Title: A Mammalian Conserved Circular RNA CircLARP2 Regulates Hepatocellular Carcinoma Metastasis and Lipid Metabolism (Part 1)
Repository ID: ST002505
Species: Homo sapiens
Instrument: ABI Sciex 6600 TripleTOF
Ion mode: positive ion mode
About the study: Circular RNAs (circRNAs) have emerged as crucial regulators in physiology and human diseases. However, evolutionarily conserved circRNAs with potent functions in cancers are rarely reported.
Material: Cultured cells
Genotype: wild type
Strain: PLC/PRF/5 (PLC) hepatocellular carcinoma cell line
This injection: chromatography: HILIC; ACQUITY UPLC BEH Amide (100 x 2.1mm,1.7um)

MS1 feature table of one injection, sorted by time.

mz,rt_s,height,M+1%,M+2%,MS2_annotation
264.2679,579,3.3e7,16,-,
1574.1495,581,4.4e7,97,-,
816.5879,583,7.8e8,53,-,C48H82NO7P [M+H]+
690.5054,583,2.9e8,37,10,
1542.1447,583,8.2e7,94,53,
820.5824,583,7.2e7,58,-,C47H83NO8P+
549.4866,584,1.5e8,40,7,C35H65O4+
770.5674,585,6.9e7,46,-,C43H81NO8P+
784.5828,585,2.6e9,49,13,
603.5332,585,6.2e7,42,9,C39H71O4+
846.5988,585,3.8e7,38,-,
1568.1603,585,3.6e7,102,52,
740.5207,587,3.8e8,46,13,C41H75NO8P+
599.5021,587,1.3e8,41,10,
690.5411,588,8.9e8,43,-,C38H77NO7P+
792.5880,589,1.2e9,50,15,
717.5891,589,1.7e8,42,11,SM 35:1;O2; C40H81N2O6P [M+H]+
796.5825,589,6.0e7,56,14,C45H83NO8P+
720.5520,591,7.4e8,46,11,C39H79NO8P+
716.5206,591,4.1e8,42,10,C39H75NO8P+
834.5988,591,2.0e8,51,18,C48H84NO8P [M+H]+
575.5022,591,1.8e8,41,-,
629.5491,591,7.7e7,48,13,C41H73O4+
818.6037,593,1.1e9,52,14,
766.5361,593,6.1e8,49,13,
808.5832,593,3.2e8,49,-,
1194.8156,593,1.8e8,77,34,
625.5176,593,1.7e8,44,10,C41H70O5 [M+H-H2O]+
860.6145,593,6.3e7,49,15,
792.5517,593,4.8e7,59,17,C45H79NO8P+
716.5567,595,1.3e9,44,-,C40H78NO7P [M+H]+
1530.1458,596,3.4e7,101,65,
1462.1196,596,5.1e7,92,37,
766.5723,597,1.1e9,48,14,PC O-36:5; C44H80NO7P [M+H]+
1512.1339,597,4.1e7,104,-,
746.5673,598,3.4e9,47,12,C41H80NO8P [M+H]+
692.5572,598,3.6e8,45,10,C38H79NO7P+
1492.1298,598,7.9e7,93,-,
1494.0848,599,5.0e7,127,-,
748.5254,600,1.2e9,47,13,
607.5072,600,8.8e7,46,14,C41H67O3+
1496.0375,600,7.0e7,98,47,
385.2728,600,4.2e7,31,-,C25H37O3+
804.5881,601,4.6e7,57,-,C47H82NO7P [M+H]+
792.5881,602,8.7e8,51,-,
796.5819,603,5.2e7,49,-,C45H83NO8P+
778.5362,603,3.4e7,50,-,
772.5830,604,2.0e9,49,12,C43H82NO8P [M+H]+
774.5409,604,4.9e8,50,15,C45H77NO7P+
810.5988,604,3.1e8,-,-,C46H84NO8P [M+H]+
818.6040,604,2.1e8,57,-,
633.5226,604,3.3e7,51,-,
742.5359,605,1.4e8,50,12,C41H77NO8P+
601.5179,605,5.2e7,43,-,C39H69O4+
822.5984,605,3.8e7,50,14,
1490.1532,606,4.3e7,86,-,
1436.1384,606,3.1e7,71,42,C80H161N2O14P2+
718.5725,607,2.2e9,45,11,C40H80NO7P [M+H]+
768.5881,611,1.1e9,48,14,C44H83NO7P+
742.5722,611,6.9e8,46,-,
766.5358,611,1.2e8,47,-,C43H77NO8P+
704.5567,611,1.1e8,48,-,PC O-31:1; C39H78NO7P [M+H]+
625.5175,611,3.6e7,44,-,C41H69O4+
804.5883,613,1.0e8,50,-,C47H82NO7P [M+H]+
794.6037,614,1.1e9,51,14,C46H84NO7P [M+H]+
629.5490,614,2.5e8,47,11,
906.6049,614,3.9e7,52,19,PI 38:3; C47H85O13P [M+NH4]+
889.5776,614,3.1e7,57,15,
820.6194,616,2.6e8,51,13,
754.5726,616,4.1e7,55,-,
798.5989,616,1.5e8,52,14,C45H85NO8P+
834.5985,618,1.0e9,55,-,C48H84NO8P [M+H]+
784.5831,619,7.0e8,49,14,
860.6145,619,2.1e8,52,-,
674.5105,619,1.6e8,43,10,
704.5209,619,7.1e7,44,12,C38H75NO8P+
563.5025,619,3.4e7,40,-,C36H67O4+
731.5757,619,3.2e7,23,8,
724.5257,620,9.9e8,46,12,C41H75NO7P+
818.6042,620,1.3e8,-,-,
780.5885,620,8.6e7,50,15,C45H82NO7P [M+H]+
583.5074,620,8.6e7,40,9,C39H67O3+
1448.0452,620,4.9e7,95,50,
707.5760,620,4.6e7,24,-,
744.5880,622,8.7e8,46,12,
836.6115,622,3.3e8,53,16,
792.5884,622,2.1e8,52,-,
811.6024,622,2.0e8,29,-,
706.5721,622,1.1e8,-,-,PC O-31:0; C39H80NO7P [M+H]+
806.6043,622,8.3e7,49,13,C47H84NO7P [M+H]+
819.6074,622,7.3e7,-,-,
762.5421,622,6.9e7,46,15,
364.2603,622,5.2e7,-,-,
609.5230,622,5.1e7,47,-,
1474.0609,622,4.4e7,85,41,
750.5415,623,6.0e8,47,13,C43H77NO7P+
704.5570,623,2.5e8,44,-,C39H79NO7P+
754.5364,623,3.2e7,47,-,C42H77NO8P+
770.6036,624,1.7e8,51,-,
844.6197,624,3.3e7,56,16,C50H86NO7P [M+H]+
